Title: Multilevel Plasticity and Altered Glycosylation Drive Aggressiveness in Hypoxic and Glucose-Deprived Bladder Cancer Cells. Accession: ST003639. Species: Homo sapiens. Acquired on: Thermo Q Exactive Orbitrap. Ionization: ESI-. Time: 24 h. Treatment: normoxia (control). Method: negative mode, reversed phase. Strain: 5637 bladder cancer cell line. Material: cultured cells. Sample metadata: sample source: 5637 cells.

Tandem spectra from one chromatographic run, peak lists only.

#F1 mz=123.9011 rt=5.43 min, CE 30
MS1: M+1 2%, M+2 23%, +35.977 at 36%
80.9922(18) 87.9242(100) 95.1009(19) 105.9349(48) 123.9012(95)

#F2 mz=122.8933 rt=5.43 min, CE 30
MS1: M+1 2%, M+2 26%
54.0841(9) 87.9240(16) 95.0128(12) 122.8932(100)

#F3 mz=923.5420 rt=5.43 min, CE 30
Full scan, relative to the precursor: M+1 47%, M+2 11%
78.9580(4) 199.1703(100) 200.1740(3) 224.0699(5) 424.2487(27) 484.2706(9)

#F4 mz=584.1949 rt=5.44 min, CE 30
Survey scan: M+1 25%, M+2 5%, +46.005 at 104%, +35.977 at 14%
78.9579(100) 138.9796(4) 152.9953(4) 165.0797(3) 172.0762(2) 199.1700(20) 210.0539(11) 224.0693(19) 261.7557(2) 339.7895(2) 341.3891(2) 382.1822(2) 419.1825(2) 432.0800(2) 476.1593(3) 480.1831(8) 524.1729(16)

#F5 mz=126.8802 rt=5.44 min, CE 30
83.0490(5) 87.0160(3) 89.1148(3) 126.8802(100)

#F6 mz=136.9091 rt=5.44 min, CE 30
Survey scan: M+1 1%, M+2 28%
87.9241(3) 92.9190(100) 93.0337(3) 108.0210(3) 122.8932(2)

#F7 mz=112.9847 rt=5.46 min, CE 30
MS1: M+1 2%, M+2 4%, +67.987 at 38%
68.9946(100) 112.9846(3)

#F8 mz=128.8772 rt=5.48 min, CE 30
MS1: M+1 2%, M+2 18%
61.9872(81) 63.0751(4) 83.0492(9) 85.0284(7) 102.0596(5) 111.0443(8) 128.8772(100)

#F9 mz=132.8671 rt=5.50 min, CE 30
56.9702(1) 61.9869(1) 68.9945(9) 71.0191(1) 95.0450(1) 112.9847(2) 132.8671(100)

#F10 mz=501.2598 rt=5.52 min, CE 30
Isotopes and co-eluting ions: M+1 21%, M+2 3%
61.9871(100)

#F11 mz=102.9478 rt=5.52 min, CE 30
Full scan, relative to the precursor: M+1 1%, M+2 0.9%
53.9913(11) 57.0335(19) 59.0126(16) 87.9244(100)

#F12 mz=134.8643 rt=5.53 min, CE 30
69.9575(1) 90.9231(2) 90.9970(3) 91.9222(2) 134.8646(100)

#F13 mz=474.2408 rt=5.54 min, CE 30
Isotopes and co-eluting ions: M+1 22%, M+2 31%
78.9580(7) 165.0817(3) 199.1704(100) 200.1753(2) 224.0698(3) 424.2487(26)

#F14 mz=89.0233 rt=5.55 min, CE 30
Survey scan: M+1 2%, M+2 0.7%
53.6602(2) 59.0125(3) 63.2970(3) 71.6359(3) 89.0233(100)

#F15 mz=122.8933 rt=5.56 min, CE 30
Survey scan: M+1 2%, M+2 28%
54.9255(5) 58.9673(6) 78.9970(14) 87.9244(9) 109.1015(7) 122.8934(100)

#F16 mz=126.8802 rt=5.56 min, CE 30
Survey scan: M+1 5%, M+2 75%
70.7814(4) 70.7852(4) 75.4843(5) 80.4768(5) 112.5738(5) 116.4382(4) 124.6864(5) 126.8803(100)

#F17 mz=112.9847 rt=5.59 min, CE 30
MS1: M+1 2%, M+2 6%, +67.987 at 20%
68.9945(100) 112.9846(3)

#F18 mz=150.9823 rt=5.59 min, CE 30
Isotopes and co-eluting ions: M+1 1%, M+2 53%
61.9871(6) 63.0020(50) 94.9920(2) 103.9191(3) 104.9273(3) 106.9562(6) 106.9921(100) 122.9515(9) 136.0158(24) 150.9826(6)

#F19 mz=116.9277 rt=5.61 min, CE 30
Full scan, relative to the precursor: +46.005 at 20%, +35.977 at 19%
66.0084(6) 73.0283(6) 99.9248(22) 105.1452(2) 116.9277(100)

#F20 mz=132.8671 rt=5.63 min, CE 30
61.9871(2) 63.9914(1) 68.9945(8) 71.0129(1) 97.1364(1) 112.9841(2) 132.8671(100)

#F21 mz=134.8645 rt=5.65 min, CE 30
90.9238(3) 90.9970(2) 91.9221(2) 99.8619(1) 105.1042(1) 134.8646(100)

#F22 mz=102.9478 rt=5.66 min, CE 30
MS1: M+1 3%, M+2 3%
59.0128(13) 84.9053(11) 87.9242(100)

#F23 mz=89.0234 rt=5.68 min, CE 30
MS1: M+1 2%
59.1191(2) 63.6872(2) 68.8114(3) 70.0774(2) 89.0233(100)

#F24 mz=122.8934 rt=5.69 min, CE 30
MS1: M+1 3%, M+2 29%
61.9872(14) 87.9242(10) 94.9798(13) 94.9924(11) 95.0126(16) 103.0675(10) 122.8933(100)

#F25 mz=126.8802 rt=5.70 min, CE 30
81.9676(5) 86.8814(5) 90.0411(5) 98.9251(5) 126.8805(100)

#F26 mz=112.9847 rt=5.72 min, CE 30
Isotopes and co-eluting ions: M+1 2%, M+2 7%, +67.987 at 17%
68.9946(100) 112.9850(2)

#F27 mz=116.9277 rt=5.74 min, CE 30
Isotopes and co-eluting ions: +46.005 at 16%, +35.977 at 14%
66.0084(7) 99.9248(26) 104.9845(1) 116.9277(100)

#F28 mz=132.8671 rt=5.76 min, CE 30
56.0043(1) 61.9869(1) 65.9969(1) 68.9944(6) 108.9448(1) 112.9846(2) 132.8671(100)

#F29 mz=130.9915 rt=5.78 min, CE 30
61.9872(100) 102.9880(4)

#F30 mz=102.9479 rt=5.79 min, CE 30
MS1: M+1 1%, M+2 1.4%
59.0126(13) 76.0010(12) 87.9243(100) 98.1352(11)

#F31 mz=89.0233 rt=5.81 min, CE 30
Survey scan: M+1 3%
55.4898(2) 59.2482(3) 71.0127(4) 79.6286(3) 83.6669(3) 89.0234(100)

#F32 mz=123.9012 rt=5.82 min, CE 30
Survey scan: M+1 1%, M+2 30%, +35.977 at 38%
87.9242(100) 105.9350(23) 123.9015(67)

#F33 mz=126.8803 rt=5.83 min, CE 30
66.7557(5) 77.7505(4) 126.8802(100)

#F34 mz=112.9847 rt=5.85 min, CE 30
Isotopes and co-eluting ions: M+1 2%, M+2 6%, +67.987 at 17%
68.9946(100) 112.9850(3)

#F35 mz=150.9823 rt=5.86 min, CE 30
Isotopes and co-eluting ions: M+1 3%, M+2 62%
61.9871(3) 63.0020(47) 94.9921(4) 103.9191(2) 104.9270(3) 106.9562(5) 106.9922(100) 122.9513(9) 136.0158(32)

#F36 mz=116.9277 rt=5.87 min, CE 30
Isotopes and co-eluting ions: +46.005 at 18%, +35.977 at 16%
59.0124(1) 66.0085(8) 73.0092(1) 73.0283(6) 99.9249(25) 116.9277(100)

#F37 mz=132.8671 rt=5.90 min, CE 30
68.9945(7) 107.0441(1) 112.9846(5) 132.8671(100)

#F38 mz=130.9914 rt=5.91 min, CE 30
61.9871(100) 102.9879(3)

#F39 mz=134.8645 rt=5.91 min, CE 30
79.9409(1) 88.0576(1) 90.9237(2) 90.9970(2) 91.0758(1) 111.8501(1) 134.8647(100)

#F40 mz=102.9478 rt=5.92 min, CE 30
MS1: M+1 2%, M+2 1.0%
59.0125(11) 61.9871(17) 87.9244(100)
